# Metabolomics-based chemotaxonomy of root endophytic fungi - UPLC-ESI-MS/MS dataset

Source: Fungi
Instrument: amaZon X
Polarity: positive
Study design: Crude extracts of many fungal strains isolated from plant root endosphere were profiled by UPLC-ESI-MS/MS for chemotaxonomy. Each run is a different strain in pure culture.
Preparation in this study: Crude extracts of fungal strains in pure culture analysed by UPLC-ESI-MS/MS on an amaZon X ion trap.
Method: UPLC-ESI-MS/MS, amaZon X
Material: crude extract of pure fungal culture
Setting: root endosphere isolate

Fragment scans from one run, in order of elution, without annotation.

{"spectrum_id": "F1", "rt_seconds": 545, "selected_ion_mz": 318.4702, "mass_to_charge": [109.109,135.152,264.190,265.279,270.323,282.235,283.273,300.298,301.290], "abundance": [217,378,376,386,397,4988,1339,10000,1301]}

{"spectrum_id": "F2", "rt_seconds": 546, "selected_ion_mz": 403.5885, "mass_to_charge": [133.008,187.045,215.138,217.129,252.987,277.176,279.083,281.118,293.145,294.199,305.028,307.077,315.121,319.166,321.183,333.114,334.122,353.055,355.172,356.183,357.145,371.213,375.343,377.239,385.185,386.138], "abundance": [201,738,273,202,294,229,505,460,316,311,237,393,370,826,212,2053,462,275,10000,1381,243,283,215,250,2343,769]}

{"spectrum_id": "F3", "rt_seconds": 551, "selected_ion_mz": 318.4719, "mass_to_charge": [102.098,193.198,207.195,213.176,264.308,265.247,266.191,270.264,271.303,273.071,282.251,283.335,299.194,300.264,301.204], "abundance": [257,248,236,265,710,764,281,614,246,308,5361,466,440,10000,992]}

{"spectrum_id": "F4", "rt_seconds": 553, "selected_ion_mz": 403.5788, "mass_to_charge": [145.099,187.033,211.092,222.944,227.095,237.059,239.017,253.106,257.179,261.096,267.175,273.257,277.082,279.073,283.287,289.151,293.991,305.057,306.180,317.135,318.228,319.163,320.229,329.113,332.840,333.199,335.065,347.207,355.182,356.188,361.391,367.109,384.231,385.194,386.114,387.151], "abundance": [477,1059,413,404,492,2534,398,1143,409,460,406,368,476,742,746,371,389,550,616,989,424,1555,806,487,461,905,558,635,10000,3110,433,491,1992,7065,1396,1208]}

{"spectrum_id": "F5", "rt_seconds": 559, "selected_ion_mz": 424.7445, "mass_to_charge": [187.144,189.083,193.105,201.127,213.172,229.100,231.096,233.159,249.087,251.205,257.112,265.134,281.181,283.104,289.172,291.113,293.130,299.116,305.150,307.159,311.167,319.143,325.179,335.135,337.188,339.114,353.193,377.263,387.255,389.212,395.221,396.326,405.245,406.248,407.282,408.251], "abundance": [997,989,1316,1434,1342,2544,2515,1238,954,1238,1464,1862,1154,2766,977,1373,1885,1729,1014,2410,947,1589,2137,2854,1580,1011,4417,1770,1456,2598,1943,1530,10000,2815,9492,3450]}

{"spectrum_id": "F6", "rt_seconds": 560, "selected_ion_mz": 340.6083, "mass_to_charge": [155.112,156.150,184.156,186.217,186.980,187.208,198.239,200.150,201.106,303.053,320.310,321.234,323.204], "abundance": [10000,787,652,4563,456,501,223,1098,239,246,316,374,228]}

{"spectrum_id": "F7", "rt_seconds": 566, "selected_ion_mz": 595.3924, "mass_to_charge": [297.043,305.068,321.076,325.142,339.114,339.975,349.156,365.272,367.120,368.150,369.149,381.062,385.140,386.126,391.101,392.092,409.114,410.136,411.149,427.136,428.139,429.192,488.968,517.096,518.210,531.026,532.074,535.105,536.131,559.029,560.150,561.072,576.264,577.110,578.077,579.068], "abundance": [347,258,424,260,560,224,636,205,7295,2244,274,233,438,226,583,580,9019,2343,253,8989,2986,295,335,297,264,315,265,2869,632,1779,551,209,440,10000,3379,752]}

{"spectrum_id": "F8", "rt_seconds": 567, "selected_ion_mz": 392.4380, "mass_to_charge": [114.034,142.014,199.061,224.111,235.022,251.049,253.105,261.158,265.069,267.146,268.114,277.082,279.064,281.149,301.165,302.197,303.170,304.270,305.142,307.089,309.111,317.193,319.097,321.073,323.112,333.287,340.015,341.183,346.185,347.342,356.288,357.334,359.239,373.215,374.197,375.205], "abundance": [230,1475,328,463,277,256,263,534,229,394,219,231,533,211,933,446,296,718,316,303,245,372,286,283,431,343,208,422,934,237,305,219,1162,1526,10000,2405]}

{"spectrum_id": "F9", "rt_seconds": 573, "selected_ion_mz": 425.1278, "mass_to_charge": [154.071,156.072,157.058,161.105,169.106,171.083,172.139,179.189,184.143,199.142,201.079,211.127,225.073,227.124,228.150,229.137,230.128,247.074,251.117,257.091,263.129,265.110,267.108,281.178,283.143,292.097,293.142,319.200,337.146,379.206,389.202,395.257,405.242,406.189,407.253,408.254], "abundance": [526,657,753,1143,2578,3652,610,785,509,549,1493,503,502,2208,4756,10000,1411,528,496,1781,695,926,616,662,528,613,1011,1317,978,646,1331,659,2573,674,9468,2827]}

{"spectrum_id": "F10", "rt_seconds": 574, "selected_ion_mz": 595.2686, "mass_to_charge": [273.106,279.142,285.076,291.108,303.104,304.120,305.095,307.136,309.165,311.197,327.066,330.276,338.217,349.089,367.130,375.934,391.174,409.141,427.138,437.131,453.109,454.175,472.136,475.033,483.091,495.078,551.191,557.095,558.975,560.118,575.185,576.239,577.111,578.107,578.242,579.247], "abundance": [1049,627,627,522,3076,1075,584,992,660,577,684,6001,726,612,1473,1437,889,1434,1713,670,1154,1318,556,694,518,1234,620,579,930,778,2056,1750,10000,2644,504,507]}

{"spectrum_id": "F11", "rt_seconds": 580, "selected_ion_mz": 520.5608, "mass_to_charge": [184.041,185.040,502.370,503.306,504.203], "abundance": [10000,717,7139,2017,470]}

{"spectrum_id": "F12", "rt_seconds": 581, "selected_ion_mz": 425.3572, "mass_to_charge": [149.155,183.079,207.059,209.111,211.083,223.102,225.076,227.160,229.159,235.023,247.102,251.160,252.203,263.045,265.143,268.133,275.113,277.125,278.137,283.238,287.216,291.260,292.774,293.158,294.159,301.182,305.194,307.205,309.132,319.129,320.228,389.233,390.223,406.233,407.272,408.248], "abundance": [754,803,1018,686,3582,1543,863,785,1104,818,1037,3076,1404,1261,2856,1669,1299,1553,1024,1453,886,968,735,9443,1956,2076,1913,707,756,6763,2480,10000,2881,1772,7173,3328]}

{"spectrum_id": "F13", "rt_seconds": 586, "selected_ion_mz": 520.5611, "mass_to_charge": [184.043,185.064,315.043,365.076,502.305,503.233,504.249], "abundance": [9146,614,207,247,10000,2384,205]}

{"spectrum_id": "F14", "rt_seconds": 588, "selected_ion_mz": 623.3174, "mass_to_charge": [287.063,314.005,344.288,349.069,369.077,370.085,388.116,397.351,410.137,419.162,423.214,441.172,467.120,473.213,477.233,481.156,495.032,498.049,500.201,533.155,543.052,551.192,569.148,576.112,576.295,579.191,587.308,592.161,604.140,605.043,606.230,607.210,611.460,614.084,617.272,621.141], "abundance": [1509,1746,1663,4492,2993,2318,1816,1578,2290,1853,10000,4031,1594,2639,6230,2971,2314,2463,2952,2646,2439,6323,6729,4011,1802,3909,2979,2595,5640,5532,4265,4263,1559,1543,2047,2695]}

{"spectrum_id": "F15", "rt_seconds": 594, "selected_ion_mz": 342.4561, "mass_to_charge": [155.146,156.151,186.192,187.228,200.228,202.066,210.991,240.177,285.218,296.274,307.102,323.211,324.267,325.189,340.409], "abundance": [8564,2749,10000,2378,253,214,203,282,223,428,206,374,433,285,342]}

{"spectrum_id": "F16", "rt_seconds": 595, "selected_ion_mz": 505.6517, "mass_to_charge": [163.118,170.034,234.980,248.134,299.153,300.162,331.123,333.236,337.332,348.157,349.132,350.100,351.072,365.187,373.220,381.129,407.303,423.285,445.266,458.223,459.316,460.271,461.054,463.175,468.197,469.004,469.211,471.217,473.258,477.187,486.296,487.347,487.823,488.278,489.311,490.963], "abundance": [408,616,388,462,6216,735,502,484,958,809,10000,1210,477,544,345,478,359,475,464,321,743,491,323,589,822,338,530,479,321,317,2047,2148,598,5195,2181,358]}

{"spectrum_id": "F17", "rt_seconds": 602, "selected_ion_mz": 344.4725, "mass_to_charge": [102.135,118.032,120.090,120.986,154.934,163.080,187.215,188.241,240.296,251.154,255.021,256.303,265.209,271.305,281.054,282.340,298.225,300.300,301.293,323.274,325.158,327.195,342.291], "abundance": [6963,288,10000,443,392,837,402,413,352,337,242,232,213,364,274,568,241,9629,1913,330,831,705,245]}

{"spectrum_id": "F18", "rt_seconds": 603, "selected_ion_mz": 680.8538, "mass_to_charge": [662.491,663.441,664.432], "abundance": [10000,5664,1309]}

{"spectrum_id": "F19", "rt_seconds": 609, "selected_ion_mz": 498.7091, "mass_to_charge": [236.118,480.350,481.345,482.306], "abundance": [1180,10000,2876,463]}

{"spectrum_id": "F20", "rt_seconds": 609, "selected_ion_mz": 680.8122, "mass_to_charge": [661.188,662.452,663.434,664.419], "abundance": [272,10000,3582,1034]}

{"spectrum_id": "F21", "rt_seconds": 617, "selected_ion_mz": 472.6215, "mass_to_charge": [198.118,213.969,216.113,217.121,245.111,246.135,250.061,257.074,264.191,282.210,300.203,318.158,331.059,340.959,344.195,372.174,399.333,400.018,411.161,412.370,425.153,426.170,429.216,430.218,435.214,436.281,437.324,438.287,440.380,443.431,444.108,453.242,454.290,455.282,456.335,463.179], "abundance": [1248,469,10000,588,295,329,290,353,280,963,721,677,443,334,291,340,338,684,405,347,369,338,498,420,610,527,723,522,659,577,330,4263,4841,4023,435,408]}

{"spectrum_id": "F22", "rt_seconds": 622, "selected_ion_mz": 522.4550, "mass_to_charge": [184.042,184.997,434.263,504.309,505.271,505.400,506.280], "abundance": [9917,305,229,10000,1534,343,366]}

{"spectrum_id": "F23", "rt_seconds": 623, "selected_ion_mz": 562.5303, "mass_to_charge": [184.055,257.053,283.136,291.172,292.056,301.105,306.143,311.053,327.151,347.023,386.173,391.135,392.201,393.158,405.122,409.195,410.248,411.146,417.772,428.203,436.053,446.283,446.969,451.094,478.364,495.227,503.232,507.617,517.019,543.269,544.130,544.719,545.261,546.354,551.647,554.865], "abundance": [10000,341,370,337,369,409,340,322,327,553,339,662,695,583,907,390,1752,279,459,284,276,428,342,273,429,419,782,270,383,4456,1365,361,1630,366,581,302]}

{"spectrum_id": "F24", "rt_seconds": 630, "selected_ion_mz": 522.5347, "mass_to_charge": [184.030,185.049,315.085,365.143,504.306,505.306,506.362], "abundance": [5513,391,425,450,10000,2383,481]}

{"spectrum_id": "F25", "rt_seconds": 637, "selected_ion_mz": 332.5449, "mass_to_charge": [137.158,147.052,149.131,161.096,163.189,167.171,185.049,187.128,189.122,191.155,197.113,201.167,203.077,221.112,223.038,235.092,240.257,241.264,243.058,253.136,257.060,267.154,271.151,275.082,277.166,285.154,286.254,287.235,295.192,296.205,297.156,313.173,314.195,315.117], "abundance": [297,361,323,233,233,233,300,458,1426,672,285,382,481,856,381,237,6816,1284,233,709,341,284,551,292,666,353,239,223,5337,1072,307,10000,2437,289]}

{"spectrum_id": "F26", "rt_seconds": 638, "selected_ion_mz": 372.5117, "mass_to_charge": [116.152,148.084,217.210,268.097,269.243,282.255,283.273,284.299,294.170,296.254,300.254,301.075,301.328,310.317,311.319,313.153,327.188,335.255,336.216,342.084,353.287,354.322,355.115,365.116], "abundance": [1381,206,251,415,204,1025,10000,2083,309,477,1841,234,318,1417,285,225,207,556,523,315,2020,1311,709,203]}

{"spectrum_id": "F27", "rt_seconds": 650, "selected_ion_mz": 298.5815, "mass_to_charge": [100.928,125.084,151.082,159.209,165.112,180.084,183.127,185.053,201.147,236.985,250.834,253.045,261.266,264.241,269.053,279.229,280.265,281.116], "abundance": [623,398,578,385,411,1715,3540,828,941,246,483,367,1509,2223,1378,10000,4912,1047]}

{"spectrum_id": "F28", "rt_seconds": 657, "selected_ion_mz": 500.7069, "mass_to_charge": [236.084,359.153,419.209,421.180,468.441,481.318,482.350,483.329,484.329,485.296], "abundance": [935,336,760,408,267,709,10000,3613,757,1678]}

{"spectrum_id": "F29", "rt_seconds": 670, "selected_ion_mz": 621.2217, "mass_to_charge": [238.991,307.136,499.327,500.349,501.378,502.388,515.347,539.281,540.271,585.316,588.460,602.311,602.496,603.245,604.298,605.328,619.299], "abundance": [200,345,10000,6064,947,279,316,677,620,597,205,561,241,352,325,300,4197]}

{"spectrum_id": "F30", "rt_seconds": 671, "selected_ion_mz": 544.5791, "mass_to_charge": [155.144,173.098,175.059,187.062,189.098,195.150,215.061,217.174,284.234,329.010,376.398,377.252,378.343,382.347,393.274,394.281,411.317,412.241,463.221,464.100,465.117,472.408,481.185,485.193,487.181,489.139,497.185,502.072,525.183,525.371,526.069,526.329,527.168,528.259,528.515,529.302], "abundance": [816,1567,967,646,608,748,481,759,972,679,444,10000,3347,438,1537,920,2045,777,802,469,679,924,673,439,635,483,562,641,916,695,718,1564,1165,844,427,1615]}

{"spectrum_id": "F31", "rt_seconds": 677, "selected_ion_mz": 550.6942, "mass_to_charge": [154.110,236.059,237.043,238.159,294.172,295.029,300.223,448.249,449.391,489.280,504.331,505.208,532.364], "abundance": [233,10000,1248,505,1339,252,213,374,219,217,671,240,264]}

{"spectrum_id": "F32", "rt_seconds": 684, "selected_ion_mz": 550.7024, "mass_to_charge": [171.101,180.137,183.977,236.048,237.076,238.006,265.113,272.099,294.044,305.241,343.185,393.109,394.079,419.199,444.903,448.306,449.199,465.317,469.271,477.193,480.523,487.194,489.334,491.304,501.318,503.211,504.027,505.252,510.214,530.964,531.911,532.363,532.982,533.358,534.279,541.734], "abundance": [746,972,1653,10000,2120,1065,759,746,1393,572,963,800,1077,571,840,1316,750,1001,608,689,588,795,760,704,946,1273,571,1499,659,632,815,4006,1893,1686,1697,744]}

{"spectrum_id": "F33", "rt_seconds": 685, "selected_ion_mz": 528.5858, "mass_to_charge": [171.007,226.959,255.073,271.252,272.108,272.742,273.046,273.201,308.142,325.245,327.211,328.168,343.130,383.261,388.154,394.280,395.290,414.294,416.333,425.178,429.062,447.233,470.334,482.303,483.211,483.380,493.215,496.259,497.180,509.090,509.339,510.323,510.970,511.330,512.313,520.059], "abundance": [547,359,571,255,333,248,420,356,222,255,390,221,216,504,288,293,234,306,231,257,418,276,287,231,564,415,349,264,508,371,378,10000,413,6782,1300,214]}

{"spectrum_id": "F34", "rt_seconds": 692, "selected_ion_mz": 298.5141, "mass_to_charge": [109.145,127.015,133.053,183.190,186.990,193.115,213.178,238.990,253.271,263.048,265.082,268.199,270.334,274.209,279.234,280.260,287.148,287.836], "abundance": [1154,2452,3838,1909,633,3433,3445,1614,1519,6162,947,7168,1808,656,7739,6592,10000,3179]}

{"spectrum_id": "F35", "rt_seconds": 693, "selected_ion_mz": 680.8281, "mass_to_charge": [328.281,406.228,424.265,644.439,645.449,646.441,662.477,663.416,664.331], "abundance": [668,352,319,1884,1035,273,10000,5088,551]}

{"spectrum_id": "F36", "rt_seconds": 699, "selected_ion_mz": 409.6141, "mass_to_charge": [143.067,185.181,186.146,187.063,194.084,195.198,211.075,213.092,223.131,225.015,227.160,228.029,249.159,251.154,253.086,261.077,263.114,264.152,265.125,267.136,268.140,291.166,293.151,295.166,296.108,303.223,304.191,307.179,309.172,310.220,311.129,320.334,321.149,322.204,333.235,391.240], "abundance": [410,524,565,354,343,905,646,3281,949,363,732,400,316,980,382,691,861,472,1464,10000,1075,1277,410,1310,460,435,329,1627,4680,1478,350,365,3621,886,562,2123]}

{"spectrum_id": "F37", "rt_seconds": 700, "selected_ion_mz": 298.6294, "mass_to_charge": [130.990,172.022,183.116,186.053,197.114,202.991,208.926,227.053,233.053,235.020,238.990,245.022,249.958,256.834,261.272,261.992,263.271,279.103,281.084,282.178], "abundance": [2329,1764,6313,1885,1473,8345,1187,3484,1237,1129,1053,2450,1326,3796,2610,5952,4355,10000,5479,8613]}

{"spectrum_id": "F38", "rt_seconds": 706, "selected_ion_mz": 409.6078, "mass_to_charge": [157.152,183.014,185.087,195.129,197.068,199.160,213.115,214.115,223.141,225.035,227.069,237.099,249.159,251.129,253.079,263.099,265.158,267.147,268.134,269.152,281.172,285.191,293.186,295.189,296.163,303.227,307.174,309.130,310.151,311.135,321.120,322.177,334.104,391.240,392.269,393.265], "abundance": [550,631,807,1700,822,746,3250,731,1085,594,1112,579,1095,1926,537,1639,1259,10000,3311,587,630,518,717,1418,555,546,1122,5396,1494,516,3862,676,648,3745,1638,1084]}

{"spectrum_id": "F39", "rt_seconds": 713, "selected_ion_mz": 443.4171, "mass_to_charge": [129.124,165.082,201.175,218.053,255.066,261.124,282.199,283.193,289.152,297.149,309.222,310.085,311.370,313.118,315.233,316.263,317.026,319.083,336.369,363.323,371.128,379.267,381.302,382.264,383.203,396.133,397.226,398.291,401.193,407.253,408.249,412.243,424.340,425.298,426.293,433.154], "abundance": [334,324,408,507,281,823,275,429,294,511,436,569,435,363,2693,488,388,379,390,418,325,478,502,288,296,310,510,898,364,1844,1132,276,3335,10000,3850,438]}

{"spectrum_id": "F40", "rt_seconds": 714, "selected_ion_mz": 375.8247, "mass_to_charge": [142.134,157.024,159.115,177.107,179.061,193.018,195.047,197.124,198.026,205.124,207.057,208.062,209.138,210.139,211.122,221.091,223.132,224.263,235.139,237.112,249.114,250.088,250.245,251.151,252.205,263.136,264.116,265.115,266.991,277.181,278.163,289.085,291.142,305.152,315.083,357.147], "abundance": [342,576,627,555,467,661,532,529,341,585,652,457,1302,475,598,1028,3650,373,701,479,10000,2446,594,7500,820,2031,426,620,583,1459,426,389,1271,868,525,420]}
